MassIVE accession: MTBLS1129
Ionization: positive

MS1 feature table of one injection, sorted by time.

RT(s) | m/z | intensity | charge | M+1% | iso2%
312 | 289.104 | 4.8e3 | - | - | -
312 | 375.213 | 6.4e3 | 1 | 18 | -
312 | 407.241 | 5.0e3 | 1 | 20 | -
312 | 466.293 | 4.2e3 | 1 | 26 | -
313 | 230.246 | 3.1e4 | 1 | 15 | -
314 | 344.280 | 2.4e4 | 1 | 16 | -
314 | 231.907 | 6.4e3 | - | - | -
314 | 400.306 | 4.3e3 | 1 | 32 | -
315 | 236.999 | 5.0e3 | - | - | -
315 | 185.114 | 7.2e3 | - | - | -
316 | 238.216 | 6.6e3 | - | - | -
317 | 847.045 | 6.3e3 | - | - | -
317 | 126.989 | 4.6e3 | - | - | -
317 | 462.341 | 4.2e3 | - | - | -
317 | 839.463 | 1.1e4 | - | - | -
317 | 839.263 | 8.7e3 | 1 | 24 | -
317 | 839.863 | 6.7e3 | - | - | -
317 | 847.250 | 6.1e3 | - | - | -
317 | 839.069 | 4.3e3 | - | - | -
317 | 840.060 | 4.1e3 | - | - | -
317 | 255.945 | 1.4e4 | - | - | -
317 | 839.662 | 9.8e3 | - | - | -
317 | 846.845 | 4.6e3 | 1 | 42 | -
317 | 847.056 | 6.8e3 | 1 | 22 | -
317 | 847.451 | 5.5e3 | - | - | -
317 | 237.002 | 4.6e3 | - | - | -
317 | 603.535 | 4.3e3 | - | - | -
319 | 236.999 | 4.9e3 | - | - | -
319 | 174.127 | 4.0e4 | 1 | 11 | -
319 | 280.263 | 3.3e4 | 1 | 15 | -
319 | 298.272 | 5.0e3 | - | - | -
320 | 231.907 | 6.1e3 | - | - | -
321 | 324.235 | 2.4e4 | 1 | 20 | -
321 | 237.002 | 4.8e3 | - | - | -
321 | 168.029 | 4.7e3 | - | - | -
322 | 453.173 | 4.6e3 | - | - | -
323 | 126.989 | 5.0e3 | - | - | -
323 | 282.903 | 4.3e3 | - | - | -
323 | 627.533 | 4.3e3 | - | - | -
324 | 256.954 | 3.9e3 | - | - | -
325 | 437.192 | 2.7e4 | 1 | 22 | -
325 | 415.210 | 8.5e3 | 1 | 26 | -
325 | 453.167 | 7.6e3 | 1 | 25 | -
325 | 358.295 | 6.6e3 | - | - | -
325 | 514.311 | 3.8e3 | 1 | 35 | -
325 | 414.320 | 2.8e4 | 1 | 23 | 4
326 | 268.264 | 8.4e3 | - | - | -
326 | 429.369 | 2.4e4 | 1 | 25 | -
326 | 268.261 | 8.1e3 | - | - | -
327 | 476.220 | 2.4e4 | 1 | 37 | -
327 | 238.112 | 2.4e4 | - | - | -
327 | 346.201 | 2.1e4 | 1 | 21 | -
327 | 459.465 | 2.8e4 | - | - | -
327 | 346.197 | 1.9e4 | 1 | 23 | -
327 | 461.253 | 1.4e4 | - | - | -
327 | 325.139 | 7.7e3 | - | - | -
327 | 307.128 | 6.6e3 | - | - | -
327 | 521.218 | 4.5e3 | - | - | -
327 | 159.078 | 6.1e3 | - | - | -
327 | 482.321 | 5.6e3 | - | - | -
327 | 603.537 | 4.2e3 | - | - | -
328 | 492.306 | 8.5e3 | 1 | 32 | -
328 | 168.029 | 4.2e3 | - | - | -
329 | 466.292 | 8.9e3 | 1 | 21 | -
329 | 337.233 | 5.9e3 | - | - | -
329 | 370.294 | 8.1e3 | - | - | -
330 | 253.633 | 1.6e4 | - | - | -
330 | 104.106 | 1.3e4 | - | - | -
330 | 490.287 | 8.7e3 | 1 | 23 | -
330 | 293.209 | 5.6e3 | 1 | 17 | -
330 | 552.261 | 5.1e3 | 1 | 31 | -
330 | 225.090 | 6.4e3 | - | - | -
330 | 457.229 | 4.9e3 | - | - | -
331 | 298.044 | 3.2e4 | - | - | -
331 | 88.953 | 2.0e4 | - | - | -
331 | 188.919 | 1.3e4 | - | - | -
331 | 318.878 | 1.3e4 | - | - | -
331 | 231.907 | 9.5e3 | - | - | -
331 | 100.112 | 4.9e3 | - | - | -
331 | 77.038 | 4.6e3 | - | - | -
331 | 539.212 | 1.4e4 | 1 | 22 | -
332 | 272.936 | 8.4e3 | - | - | -
332 | 414.321 | 3.2e4 | 1 | 21 | 3
332 | 258.278 | 7.8e3 | - | - | -
332 | 531.267 | 7.2e3 | 1 | 28 | -
332 | 236.999 | 5.3e3 | - | - | -
333 | 318.298 | 1.0e4 | 1 | 20 | -
333 | 272.200 | 2.4e4 | 1 | 17 | -
333 | 256.168 | 6.5e3 | - | - | -
334 | 459.378 | 6.0e3 | 1 | 30 | -
334 | 370.354 | 5.8e3 | - | - | -
335 | 492.306 | 7.5e3 | - | - | -
335 | 335.214 | 4.1e3 | - | - | -
335 | 605.549 | 6.2e3 | - | - | -
335 | 335.219 | 4.3e3 | - | - | -
335 | 440.336 | 1.8e4 | 1 | 23 | -
335 | 455.382 | 9.5e3 | - | - | -
335 | 603.532 | 4.5e3 | - | - | -
335 | 761.585 | 4.1e3 | - | - | -
336 | 427.260 | 7.1e3 | 1 | 16 | -
336 | 408.253 | 6.1e3 | - | - | -
336 | 448.239 | 4.4e3 | - | - | -
336 | 456.308 | 3.8e3 | - | - | -
336 | 232.606 | 6.3e3 | - | - | -
337 | 175.132 | 7.5e3 | - | - | -
337 | 498.358 | 5.1e3 | 1 | 24 | -
337 | 382.316 | 1.8e4 | 1 | 21 | -
337 | 321.130 | 5.6e3 | - | - | -
337 | 262.637 | 2.9e4 | - | - | -
337 | 295.608 | 2.5e4 | 2 | 27 | -
337 | 468.699 | 1.6e4 | - | - | -
337 | 569.250 | 1.5e4 | 1 | 22 | 5
337 | 487.283 | 1.4e4 | 2 | 43 | -
337 | 450.296 | 1.2e4 | 1 | 20 | -
337 | 149.058 | 9.1e3 | - | - | -
337 | 506.258 | 7.0e3 | 1 | 23 | -
337 | 266.157 | 6.2e3 | - | - | -
337 | 536.280 | 6.0e3 | 1 | 32 | -
337 | 431.215 | 5.9e3 | - | - | -
337 | 275.162 | 4.7e3 | - | - | -
337 | 304.103 | 4.3e3 | - | - | -
337 | 353.075 | 4.2e3 | 1 | 25 | -
338 | 287.617 | 7.3e3 | - | - | -
338 | 304.610 | 4.1e3 | - | - | -
338 | 263.201 | 2.3e4 | - | - | -
338 | 396.309 | 1.0e4 | 1 | 26 | -
339 | 357.277 | 5.3e3 | 1 | 23 | -
339 | 264.201 | 3.9e3 | - | - | -
340 | 452.277 | 1.6e4 | 1 | 22 | -
340 | 311.257 | 9.8e3 | 1 | 21 | -
340 | 245.615 | 4.6e3 | - | - | -
340 | 350.254 | 5.7e3 | 1 | 31 | -
340 | 518.323 | 2.0e4 | 1 | 23 | 7
340 | 278.638 | 5.9e3 | - | - | -
341 | 266.638 | 3.0e4 | 2 | 28 | -
341 | 516.305 | 1.3e4 | 1 | 23 | -
341 | 267.139 | 8.1e3 | - | - | -
341 | 578.275 | 6.3e3 | 1 | 34 | -
341 | 308.616 | 4.5e3 | 2 | 35 | -
341 | 258.650 | 3.8e3 | 2 | 47 | -
341 | 542.324 | 5.1e3 | 1 | 34 | -
341 | 73.532 | 4.7e3 | - | - | -
341 | 272.936 | 7.1e3 | - | - | -
341 | 316.321 | 4.3e3 | 1 | 25 | -
342 | 376.250 | 3.9e3 | - | - | -
343 | 266.284 | 8.6e3 | - | - | -
343 | 284.292 | 2.5e4 | - | - | -
343 | 264.268 | 9.0e3 | - | - | -
343 | 272.933 | 7.7e3 | - | - | -
344 | 322.270 | 2.3e4 | 1 | 17 | -
344 | 252.269 | 1.3e4 | - | - | -
344 | 255.945 | 1.2e4 | - | - | -
344 | 231.907 | 5.6e3 | - | - | -
344 | 149.059 | 1.3e4 | 1 | 12 | -
345 | 118.065 | 1.7e4 | - | - | -
345 | 399.768 | 4.6e3 | - | - | -
345 | 790.555 | 3.9e3 | - | - | -
346 | 255.942 | 1.1e4 | - | - | -
346 | 416.546 | 4.4e3 | - | - | -
346 | 393.260 | 1.5e4 | 1 | 22 | -
346 | 376.250 | 4.9e3 | 1 | 23 | -
346 | 447.182 | 3.3e4 | 1 | 17 | -
346 | 245.615 | 3.2e4 | 2 | 27 | -
346 | 474.258 | 2.8e4 | 1 | 24 | -
346 | 490.222 | 2.5e4 | - | - | -
346 | 410.266 | 2.4e4 | 1 | 18 | -
346 | 434.265 | 1.9e4 | - | - | -
346 | 311.258 | 1.9e4 | - | - | -
346 | 452.495 | 1.1e4 | - | - | -
346 | 491.232 | 5.7e3 | - | - | -
346 | 429.172 | 4.1e3 | - | - | -
347 | 242.285 | 2.5e4 | 1 | 17 | -
347 | 435.279 | 6.7e3 | 1 | 19 | -
347 | 237.626 | 5.1e3 | - | - | -
347 | 470.200 | 4.6e3 | - | - | -
347 | 242.282 | 2.5e4 | 1 | 17 | -
347 | 492.274 | 9.0e3 | 2 | 52 | -
348 | 532.276 | 1.7e4 | 1 | 21 | 11
348 | 259.651 | 5.2e3 | - | - | -
348 | 524.281 | 4.5e3 | - | - | -
348 | 494.727 | 3.6e4 | - | - | -
348 | 308.616 | 2.9e4 | 2 | 32 | -
348 | 513.298 | 2.8e4 | 2 | 51 | -
348 | 258.650 | 2.4e4 | 2 | 38 | -
348 | 595.266 | 2.0e4 | 1 | 24 | 6
348 | 275.644 | 1.9e4 | 2 | 27 | -
348 | 266.808 | 1.7e4 | - | - | -
348 | 494.840 | 1.5e4 | 1 | 31 | -
348 | 476.313 | 1.4e4 | - | - | -
348 | 457.231 | 1.3e4 | 1 | 24 | -
348 | 300.625 | 1.1e4 | 2 | 43 | -
348 | 601.281 | 9.7e3 | 1 | 27 | -
348 | 259.150 | 9.4e3 | - | - | -
348 | 317.111 | 8.5e3 | 2 | 61 | -
348 | 562.299 | 8.1e3 | 1 | 38 | 23
348 | 516.539 | 7.0e3 | - | - | -
348 | 355.185 | 4.1e3 | - | - | -
348 | 505.309 | 4.0e3 | 2 | 64 | -
348 | 257.634 | 3.9e3 | - | - | -
348 | 147.037 | 3.9e3 | - | - | -
348 | 600.259 | 3.8e3 | - | - | -
348 | 513.294 | 2.3e4 | 1 | 23 | -
348 | 105.109 | 5.8e3 | - | - | -
349 | 440.274 | 5.3e3 | - | - | -
349 | 466.356 | 4.2e3 | 1 | 37 | -
350 | 482.322 | 3.6e4 | 1 | 20 | 4
350 | 255.193 | 2.8e4 | - | - | -
350 | 304.299 | 1.4e4 | 1 | 25 | -
350 | 258.281 | 9.6e3 | - | - | -
350 | 260.638 | 9.1e3 | 2 | 31 | -
350 | 504.307 | 4.7e3 | - | - | -
350 | 231.904 | 4.7e3 | - | - | -
351 | 277.236 | 1.1e4 | 1 | 17 | -
351 | 322.294 | 9.3e3 | 1 | 22 | -
351 | 498.354 | 4.6e3 | - | - | -
351 | 61.008 | 8.1e3 | - | - | -
351 | 321.263 | 1.8e4 | - | - | -
351 | 256.299 | 5.9e3 | 1 | 22 | -
352 | 343.245 | 3.2e4 | 1 | 17 | 3
352 | 527.131 | 7.3e3 | 1 | 28 | -
352 | 265.216 | 4.7e3 | - | - | -
352 | 366.319 | 4.1e3 | - | - | -
352 | 231.907 | 4.5e3 | - | - | -
352 | 703.567 | 4.1e3 | - | - | -
352 | 511.158 | 1.4e4 | 1 | 28 | -
352 | 284.295 | 5.7e3 | - | - | -
352 | 302.305 | 2.0e4 | 1 | 18 | -
352 | 301.082 | 1.3e4 | - | - | -
352 | 284.292 | 5.8e3 | - | - | -
352 | 659.248 | 4.0e3 | 1 | 38 | -
353 | 337.274 | 2.5e4 | 1 | 20 | -
353 | 279.233 | 5.0e3 | - | - | -
353 | 385.273 | 4.5e3 | 1 | 32 | -
353 | 479.293 | 1.2e4 | 1 | 19 | -
353 | 473.195 | 1.1e4 | - | - | -
353 | 258.623 | 8.1e3 | - | - | -
353 | 500.272 | 7.1e3 | - | - | -
353 | 355.206 | 4.5e3 | - | - | -
353 | 415.353 | 1.3e4 | 1 | 25 | -
353 | 126.988 | 4.2e3 | - | - | -
353 | 229.139 | 3.9e3 | - | - | -
354 | 497.196 | 5.4e3 | - | - | -
354 | 330.128 | 4.0e3 | - | - | -
354 | 502.292 | 4.0e4 | 1 | 22 | -
354 | 568.339 | 1.8e4 | 1 | 28 | -
354 | 361.272 | 1.4e4 | 1 | 25 | -
354 | 391.243 | 9.2e3 | 1 | 24 | -
354 | 270.622 | 4.6e3 | - | - | -
354 | 524.272 | 4.2e3 | 1 | 28 | -
354 | 605.291 | 3.9e3 | 1 | 30 | -
354 | 604.291 | 1.4e4 | 1 | 33 | 9
354 | 520.575 | 1.2e4 | - | - | -
354 | 321.622 | 8.7e3 | 2 | 40 | -
354 | 271.656 | 8.2e3 | 1 | 22 | -
354 | 240.099 | 7.9e3 | - | - | -
354 | 319.193 | 6.5e3 | 1 | 24 | -
354 | 303.646 | 5.7e3 | 2 | 35 | -
354 | 621.282 | 4.7e3 | 1 | 35 | -
355 | 271.660 | 7.6e3 | - | - | -
355 | 566.321 | 1.1e4 | - | - | -
355 | 291.646 | 2.3e4 | 2 | 32 | -
355 | 605.550 | 6.8e3 | 1 | 39 | -
356 | 291.196 | 5.3e3 | - | - | -
356 | 440.276 | 3.1e4 | 1 | 22 | -
357 | 255.945 | 1.1e4 | - | - | -
357 | 126.990 | 4.2e3 | - | - | -
357 | 437.293 | 4.2e3 | - | - | -
357 | 239.614 | 4.1e3 | - | - | -
357 | 402.267 | 6.0e3 | 1 | 19 | -
357 | 399.770 | 4.6e3 | 1 | 17 | -
357 | 395.278 | 5.8e3 | - | - | -
357 | 482.547 | 2.4e4 | - | - | -
357 | 566.275 | 1.8e4 | 1 | 26 | -
357 | 302.615 | 9.5e3 | 2 | 33 | -
357 | 583.264 | 5.4e3 | - | - | -
358 | 564.243 | 5.1e3 | 1 | 24 | -
358 | 371.264 | 3.8e3 | 1 | 29 | -
358 | 503.187 | 1.1e4 | 1 | 26 | -
358 | 548.275 | 7.6e3 | 1 | 30 | -
358 | 282.625 | 7.3e3 | - | - | -
358 | 385.275 | 3.9e3 | - | - | -
358 | 570.282 | 1.2e4 | 1 | 31 | -
358 | 521.196 | 7.7e3 | - | - | -
358 | 267.143 | 4.1e3 | - | - | -
359 | 635.250 | 6.3e3 | 1 | 26 | -
359 | 466.293 | 4.6e3 | - | - | -
359 | 279.229 | 4.5e3 | - | - | -
359 | 302.213 | 9.6e3 | - | - | -
359 | 579.291 | 8.8e3 | 1 | 26 | -
359 | 652.291 | 5.1e3 | 1 | 36 | -
359 | 295.657 | 3.9e3 | 2 | 49 | -
359 | 303.648 | 3.9e4 | 2 | 30 | -
359 | 250.634 | 1.1e4 | 2 | 36 | -
359 | 782.564 | 5.7e3 | 1 | 44 | -
359 | 286.601 | 3.8e3 | - | - | -
360 | 497.198 | 1.7e4 | 1 | 21 | -
360 | 479.186 | 1.7e4 | - | - | -
360 | 524.274 | 1.5e4 | 1 | 16 | -
360 | 478.688 | 1.4e4 | - | - | -
360 | 457.226 | 1.1e4 | 1 | 25 | -
360 | 540.239 | 9.2e3 | - | - | -
360 | 277.597 | 6.8e3 | - | - | -
360 | 300.600 | 6.7e3 | - | - | -
360 | 496.211 | 6.4e3 | - | - | -
360 | 509.267 | 6.3e3 | 2 | 53 | -
360 | 306.278 | 5.9e3 | - | - | -
360 | 497.767 | 5.8e3 | - | - | -
360 | 584.226 | 4.2e3 | - | - | -
360 | 455.185 | 2.2e4 | 1 | 21 | -
360 | 361.273 | 1.3e4 | - | - | -
360 | 502.522 | 4.7e3 | - | - | -
360 | 349.101 | 3.9e3 | 2 | 41 | -
360 | 603.293 | 3.3e4 | - | - | -
360 | 508.341 | 1.7e4 | - | - | -
360 | 643.280 | 1.6e4 | 1 | 30 | 36
360 | 659.250 | 1.6e4 | 1 | 25 | -
360 | 530.293 | 1.4e4 | 2 | 56 | -
360 | 457.401 | 1.1e4 | 1 | 27 | -
360 | 519.300 | 4.0e3 | - | - | -
361 | 298.044 | 3.2e4 | - | - | -
361 | 198.940 | 1.3e4 | - | - | -
361 | 188.920 | 1.3e4 | - | - | -
361 | 101.950 | 1.3e4 | - | - | -
361 | 231.908 | 8.4e3 | - | - | -
361 | 216.950 | 3.8e3 | - | - | -
361 | 518.292 | 3.0e4 | 2 | 51 | -
361 | 330.126 | 1.9e4 | 1 | 10 | -
361 | 330.623 | 7.0e3 | - | - | -
361 | 537.262 | 5.2e3 | 2 | 60 | -
361 | 563.311 | 3.9e3 | 2 | 70 | -
361 | 510.300 | 3.8e3 | 2 | 77 | -
361 | 321.624 | 4.0e4 | 2 | 34 | -
361 | 279.818 | 3.5e4 | - | - | -
361 | 621.285 | 2.9e4 | 1 | 22 | -
361 | 551.312 | 2.7e4 | 2 | 55 | -
361 | 544.576 | 2.6e4 | - | - | -
361 | 627.297 | 2.2e4 | - | - | -
361 | 628.296 | 1.8e4 | 1 | 25 | -
361 | 313.635 | 1.5e4 | 2 | 37 | -
361 | 459.355 | 1.4e4 | - | - | -
361 | 184.072 | 1.3e4 | - | - | -
361 | 588.314 | 1.1e4 | 1 | 33 | -
361 | 582.300 | 1.0e4 | - | - | -
361 | 589.793 | 9.6e3 | 1 | 21 | -
361 | 319.194 | 9.6e3 | 1 | 18 | -
361 | 531.324 | 8.9e3 | 2 | 85 | -
361 | 550.304 | 8.7e3 | 2 | 57 | -
361 | 240.099 | 8.3e3 | - | - | -
361 | 507.244 | 7.0e3 | - | - | -
361 | 279.948 | 7.0e3 | - | - | -
361 | 372.527 | 6.8e3 | 3 | 63 | -
361 | 798.980 | 5.6e3 | 2 | 80 | -
361 | 327.080 | 4.7e3 | 1 | 26 | -
361 | 610.309 | 4.4e3 | 1 | 40 | -
361 | 562.302 | 4.0e3 | 2 | 51 | -
361 | 552.324 | 3.9e3 | - | - | -
362 | 521.985 | 1.7e4 | - | - | -
362 | 283.657 | 7.9e3 | 2 | 45 | -
362 | 626.272 | 5.8e3 | - | - | -
362 | 308.621 | 4.7e3 | - | - | -
362 | 333.623 | 6.1e3 | - | - | -
362 | 431.187 | 4.8e3 | - | - | -
362 | 237.619 | 4.8e3 | - | - | -
363 | 430.354 | 6.4e3 | 1 | 28 | -
363 | 458.262 | 4.1e3 | - | - | -
363 | 472.341 | 1.6e4 | 1 | 26 | -
363 | 570.354 | 6.8e3 | - | - | -
364 | 399.773 | 4.6e3 | - | - | -
364 | 231.907 | 4.5e3 | - | - | -
364 | 246.129 | 4.3e3 | - | - | -
364 | 81.520 | 2.4e4 | - | - | -
365 | 255.944 | 1.0e4 | - | - | -
365 | 468.369 | 9.4e3 | 1 | 29 | -
365 | 369.350 | 2.3e4 | - | - | -
365 | 246.125 | 4.4e3 | - | - | -
365 | 330.337 | 1.2e4 | 1 | 21 | -
365 | 184.002 | 1.1e4 | - | - | -
365 | 616.347 | 7.0e3 | 1 | 27 | -
365 | 236.999 | 4.2e3 | - | - | -
366 | 386.327 | 1.4e4 | 1 | 24 | -
366 | 272.933 | 6.2e3 | - | - | -
366 | 461.199 | 7.9e3 | - | - | -
366 | 488.274 | 7.2e3 | - | - | -
366 | 504.238 | 6.0e3 | 1 | 52 | -
366 | 231.907 | 4.4e3 | - | - | -
366 | 447.252 | 4.0e3 | - | - | -
366 | 252.623 | 1.0e4 | - | - | -
366 | 325.271 | 5.6e3 | 1 | 20 | -
367 | 231.621 | 1.2e4 | - | - | -
367 | 446.263 | 7.2e3 | - | - | -
367 | 419.186 | 6.2e3 | 1 | 21 | -
367 | 462.227 | 5.8e3 | - | - | -
367 | 235.169 | 3.5e4 | 1 | 15 | -
367 | 522.344 | 7.0e3 | - | - | -
367 | 424.556 | 6.0e3 | - | - | -
367 | 391.245 | 4.6e3 | 1 | 32 | -
367 | 265.656 | 4.0e3 | - | - | -
367 | 790.558 | 3.9e3 | - | - | -
368 | 274.148 | 1.2e4 | - | - | -
368 | 592.293 | 8.2e3 | 1 | 31 | -
